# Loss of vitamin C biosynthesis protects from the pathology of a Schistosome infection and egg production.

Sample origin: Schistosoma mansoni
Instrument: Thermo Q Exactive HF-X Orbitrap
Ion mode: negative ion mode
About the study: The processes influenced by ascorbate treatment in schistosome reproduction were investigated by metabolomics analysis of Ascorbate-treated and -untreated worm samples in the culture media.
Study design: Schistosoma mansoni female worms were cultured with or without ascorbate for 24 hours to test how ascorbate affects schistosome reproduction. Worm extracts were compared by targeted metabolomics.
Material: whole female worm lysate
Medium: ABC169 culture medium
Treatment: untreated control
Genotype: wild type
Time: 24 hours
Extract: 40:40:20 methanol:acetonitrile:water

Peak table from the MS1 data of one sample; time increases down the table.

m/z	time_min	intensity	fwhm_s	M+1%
868.608	2.92	3.7e5	27	-
143.108	2.92	3.3e5	134	-
144.992	2.92	2.0e5	23	-
269.081	2.92	1.9e5	11	-
112.052	2.92	1.3e5	7	-
155.004	2.94	5.6e5	37	-
203.002	2.94	4.4e5	15	-
119.071	2.94	3.1e5	9	-
138.056	2.94	2.2e5	15	-
337.236	2.94	2.1e5	16	-
203.129	2.96	4.0e5	17	-
239.060	2.96	2.3e5	29	-
596.255	2.96	2.0e5	26	-
206.163	2.96	1.6e5	22	-
76.970	2.98	2.0e6	40	-
241.085	2.98	6.2e5	15	-
234.108	2.98	5.8e5	18	-
96.977	2.98	4.0e5	8	-
238.108	2.98	3.5e5	36	-
111.009	2.98	3.4e5	12	-
224.104	2.98	1.7e5	10	-
869.611	2.98	1.5e5	34	-
154.966	2.98	1.5e5	25	-
154.051	2.98	1.1e5	6	-
187.109	3.00	4.3e5	22	-
293.176	3.00	3.0e5	31	-
259.120	3.00	2.6e5	22	-
199.072	3.00	1.6e5	36	-
185.045	3.00	1.4e5	10	-
223.020	3.00	1.4e5	8	-
169.050	3.00	1.4e5	7	-
160.040	3.00	1.2e5	8	-
166.051	3.02	1.2e6	23	14
237.091	3.02	6.7e5	37	-
130.059	3.02	4.6e5	80	-
309.171	3.02	4.6e5	39	-
159.030	3.02	4.5e5	23	-
125.024	3.02	2.7e5	20	-
74.025	3.02	2.3e5	15	-
174.955	3.02	2.2e5	33	-
176.039	3.02	2.0e5	30	-
229.135	3.02	1.8e5	19	-
379.252	3.02	1.3e5	9	-
152.986	3.04	9.8e5	14	-
215.982	3.04	5.5e5	17	-
391.285	3.04	3.2e5	23	-
111.045	3.04	2.6e5	29	-
132.868	3.04	2.2e5	24	-
138.019	3.04	1.8e5	35	-
134.865	3.04	1.8e5	14	-
342.146	3.04	1.5e5	12	-
218.052	3.05	3.3e5	28	-
213.186	3.05	2.3e5	67	-
413.267	3.05	1.9e5	17	-
841.579	3.05	1.7e5	33	-
643.288	3.05	1.4e5	14	-
175.948	3.05	1.3e5	8	-
209.046	3.07	4.0e5	33	-
289.069	3.07	3.5e5	27	-
213.038	3.07	2.6e5	44	-
136.948	3.07	2.0e5	37	-
324.089	3.07	1.8e5	8	-
287.090	3.07	1.7e5	20	-
138.941	3.07	1.6e5	17	-
117.929	3.07	1.5e5	15	-
375.083	3.07	1.5e5	14	-
311.296	3.07	1.3e5	12	-
227.165	3.07	1.3e5	16	-
231.033	3.09	1.5e6	28	11
96.970	3.09	5.9e5	39	-
96.977	3.09	4.6e5	15	-
201.077	3.09	4.0e5	33	-
333.072	3.09	1.6e5	16	-
261.128	3.09	1.5e5	15	-
213.964	3.09	1.5e5	9	-
129.039	3.11	3.3e5	155	-
136.051	3.11	2.7e5	15	-
167.020	3.11	2.7e5	29	-
227.023	3.11	2.0e5	39	-
151.061	3.11	1.6e5	10	-
108.022	3.11	1.5e5	18	-
184.062	3.11	1.1e5	14	-
346.133	3.13	8.6e5	28	-
175.038	3.13	6.4e5	28	-
198.054	3.13	4.3e5	20	-
156.998	3.13	3.4e5	22	-
88.004	3.13	3.3e5	47	-
178.072	3.13	3.2e5	40	-
246.057	3.13	2.7e5	26	-
142.957	3.13	2.4e5	19	-
193.004	3.13	2.3e5	24	-
271.105	3.13	2.1e5	31	-
158.082	3.13	2.1e5	30	-
156.067	3.13	2.0e5	16	-
133.050	3.13	1.9e5	35	-
255.159	3.13	1.7e5	31	-
299.051	3.13	1.7e5	11	-
126.019	3.13	1.6e5	9	-
300.493	3.13	1.5e5	9	-
183.066	3.13	1.4e5	25	-
140.035	3.13	1.2e5	7	-
293.080	3.15	2.3e6	24	21
252.124	3.15	8.4e5	23	-
255.237	3.15	4.0e5	36	-
179.056	3.15	3.8e5	50	-
282.208	3.15	3.0e5	36	-
279.064	3.15	3.0e5	30	-
274.120	3.15	2.9e5	23	-
79.957	3.15	2.7e5	5	-
136.019	3.15	2.6e5	28	-
136.078	3.15	2.5e5	28	-
156.005	3.15	2.2e5	35	-
139.040	3.15	1.7e5	18	-
213.149	3.15	1.4e5	11	-
155.037	3.15	1.2e5	20	-
217.048	3.17	3.1e6	31	-
233.022	3.17	6.2e5	32	-
309.054	3.17	4.5e5	24	-
197.063	3.17	3.9e5	14	-
94.998	3.17	2.6e5	33	-
127.015	3.17	2.0e5	19	-
99.020	3.19	7.7e5	26	-
189.040	3.19	5.1e5	20	-
356.057	3.19	2.1e5	22	-
77.876	3.19	1.4e5	12	-
269.054	3.19	1.3e5	12	-
135.055	3.21	3.3e5	18	-
171.139	3.21	2.8e5	113	-
511.083	3.21	1.9e5	11	-
393.002	3.21	1.9e5	12	-
135.048	3.22	2.2e6	6	-
99.045	3.22	1.7e6	11	-
154.947	3.22	7.6e5	40	-
147.066	3.22	5.8e5	40	-
283.192	3.22	2.7e5	33	-
142.026	3.22	2.3e5	11	-
227.093	3.22	1.8e5	31	-
255.239	3.22	1.6e5	8	-
158.046	3.22	1.3e5	48	-
135.016	3.24	2.9e6	17	-
619.289	3.24	9.2e5	39	-
352.928	3.24	7.1e5	9	-
353.062	3.24	6.2e5	12	-
173.082	3.24	5.1e5	32	-
353.034	3.24	5.1e5	16	-
353.059	3.24	4.2e5	12	-
91.055	3.24	4.1e5	16	-
229.156	3.24	2.6e5	34	-
130.957	3.24	1.9e5	35	-
347.137	3.24	1.8e5	19	-
185.045	3.24	1.7e5	14	-
257.041	3.24	1.5e5	24	-
413.004	3.24	1.4e5	5	-
391.005	3.26	1.4e6	18	-
241.574	3.26	5.7e5	9	-
623.320	3.26	4.0e5	14	-
411.007	3.26	2.6e5	16	-
198.954	3.26	2.0e5	9	-
377.027	3.26	1.9e5	16	-
88.264	3.26	1.8e5	16	-
228.205	3.26	1.6e5	19	-
189.113	3.26	1.6e5	22	-
179.071	3.26	1.5e5	19	-
308.116	3.26	1.4e5	7	-
87.010	3.26	1.3e5	12	-
169.050	3.26	1.3e5	19	-
135.049	3.28	1.2e6	11	-
96.960	3.28	6.8e5	15	-
135.049	3.28	5.3e5	8	-
186.113	3.28	2.1e5	17	-
242.070	3.28	1.8e5	31	-
136.974	3.28	1.8e5	15	-
159.103	3.28	1.7e5	25	-
457.236	3.28	1.6e5	34	-
163.061	3.28	1.5e5	15	-
492.110	3.28	1.2e5	9	-
842.555	3.28	1.2e5	12	-
172.958	3.30	3.0e6	39	-
149.024	3.30	1.9e6	45	13
470.128	3.30	1.1e6	14	24
597.304	3.30	9.7e5	18	31
625.336	3.30	8.8e5	15	31
210.088	3.30	7.5e5	23	-
564.136	3.30	6.2e5	12	-
168.999	3.30	6.0e5	18	-
157.050	3.30	5.4e5	40	-
279.233	3.30	3.5e5	18	-
508.304	3.30	3.3e5	30	-
385.975	3.30	3.3e5	112	-
88.263	3.30	3.1e5	15	-
352.041	3.30	2.7e5	11	-
613.336	3.30	2.6e5	18	-
117.929	3.30	2.4e5	14	-
77.005	3.30	2.1e5	14	-
223.028	3.30	2.0e5	16	-
457.034	3.30	2.0e5	14	-
308.187	3.30	1.9e5	31	-
255.310	3.30	1.6e5	17	-
866.591	3.30	1.6e5	15	-
248.058	3.30	1.5e5	23	-
